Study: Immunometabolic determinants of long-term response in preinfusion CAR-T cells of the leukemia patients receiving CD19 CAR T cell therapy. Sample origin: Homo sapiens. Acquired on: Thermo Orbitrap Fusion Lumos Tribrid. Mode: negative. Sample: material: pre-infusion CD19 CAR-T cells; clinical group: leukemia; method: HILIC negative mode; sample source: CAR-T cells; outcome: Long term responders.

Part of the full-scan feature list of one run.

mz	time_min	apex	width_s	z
87.009	3.91	3.2e5	14	-
268.130	3.91	3.3e4	103	-
217.108	3.92	3.3e4	171	-
163.025	3.92	3.2e4	49	-
405.892	3.93	3.6e4	31	-
105.017	3.93	3.0e4	32	-
115.040	3.94	3.3e5	2	-
202.058	3.94	1.8e5	13	-
223.954	3.95	3.6e4	46	-
184.061	3.96	3.3e4	184	-
148.040	3.96	3.2e4	24	-
202.106	3.97	6.4e4	10	-
113.994	3.98	3.6e4	3	-
291.989	3.99	2.8e5	54	1
228.160	3.99	1.5e5	167	1
82.030	3.99	6.4e4	191	-
232.975	4.00	1.0e5	72	-
146.025	4.00	4.7e4	123	-
245.103	4.02	4.3e4	58	-
113.994	4.02	3.5e4	6	-
94.981	4.03	2.8e5	4	-
166.994	4.03	5.7e4	291	-
227.092	4.03	3.7e4	98	-
317.160	4.03	3.1e4	76	-
202.089	4.03	3.4e5	6	-
121.029	4.03	3.2e5	12	-
202.045	4.03	1.1e5	4	-
202.109	4.03	6.9e4	3	-
243.968	4.03	4.0e4	42	-
403.895	4.03	3.6e4	33	-
150.002	4.03	3.0e4	126	-
202.474	4.04	9.1e4	16	-
235.973	4.05	4.6e4	54	-
202.053	4.07	7.5e4	2	-
240.970	4.08	2.5e5	52	-
117.929	4.08	2.0e5	26	-
244.965	4.08	9.2e4	49	-
115.040	4.09	3.2e5	9	-
273.134	4.09	3.9e4	105	-
94.981	4.10	2.7e5	5	-
432.954	4.12	8.7e4	61	-
474.964	4.12	7.5e4	117	-
116.934	4.12	7.2e4	16	-
85.006	4.12	3.5e4	7	-
288.009	4.12	8.1e4	5	-
85.006	4.12	3.3e4	7	-
202.058	4.13	1.0e5	4	-
242.966	4.14	1.3e5	51	-
235.121	4.16	5.2e4	93	-
202.117	4.16	3.1e4	6	-
342.968	4.16	2.9e4	36	-
121.029	4.17	3.2e5	4	-
115.040	4.17	3.0e5	5	-
94.981	4.17	2.6e5	10	-
268.963	4.18	3.5e4	36	-
118.918	4.19	2.0e5	9	-
288.009	4.19	7.1e4	2	-
85.007	4.19	3.6e4	5	-
202.045	4.20	5.2e4	6	-
243.124	4.21	3.2e4	144	-
118.918	4.22	1.9e5	2	-
257.103	4.22	3.4e4	106	-
199.171	4.23	3.2e4	162	-
225.113	4.23	3.0e4	24	-
202.809	4.24	4.7e4	12	-
118.918	4.25	2.0e5	3	-
112.990	4.25	4.0e4	12	-
112.999	4.26	2.7e5	5	-
93.009	4.26	2.4e5	47	-
341.966	4.26	1.5e5	35	-
143.036	4.26	6.8e4	100	-
202.055	4.28	1.3e5	10	-
202.476	4.28	1.0e5	9	-
202.035	4.28	4.5e4	3	-
352.213	4.28	3.2e4	87	-
112.981	4.28	3.2e4	4	-
202.061	4.29	2.3e5	21	-
144.045	4.29	7.2e4	46	-
202.112	4.29	3.7e4	4	-
748.529	4.31	6.6e4	11	1
746.514	4.31	4.7e4	9	1
309.171	4.31	4.4e4	106	-
460.763	4.31	3.2e4	10	-
178.294	4.31	3.2e4	7	-
744.555	4.31	3.0e4	13	-
115.040	4.32	3.0e5	3	-
112.999	4.32	2.6e5	3	-
750.544	4.32	3.5e4	11	-
220.147	4.33	4.9e4	88	-
291.970	4.33	3.9e4	21	-
118.918	4.34	2.1e5	4	-
723.517	4.34	4.8e4	9	-
241.181	4.34	3.2e4	64	-
94.981	4.35	2.4e5	3	-
231.978	4.36	6.4e4	53	-
202.039	4.36	4.4e4	5	-
178.291	4.36	4.3e4	5	-
89.814	4.36	3.2e4	21	-
722.514	4.37	1.2e5	8	-
790.560	4.37	9.6e4	10	1
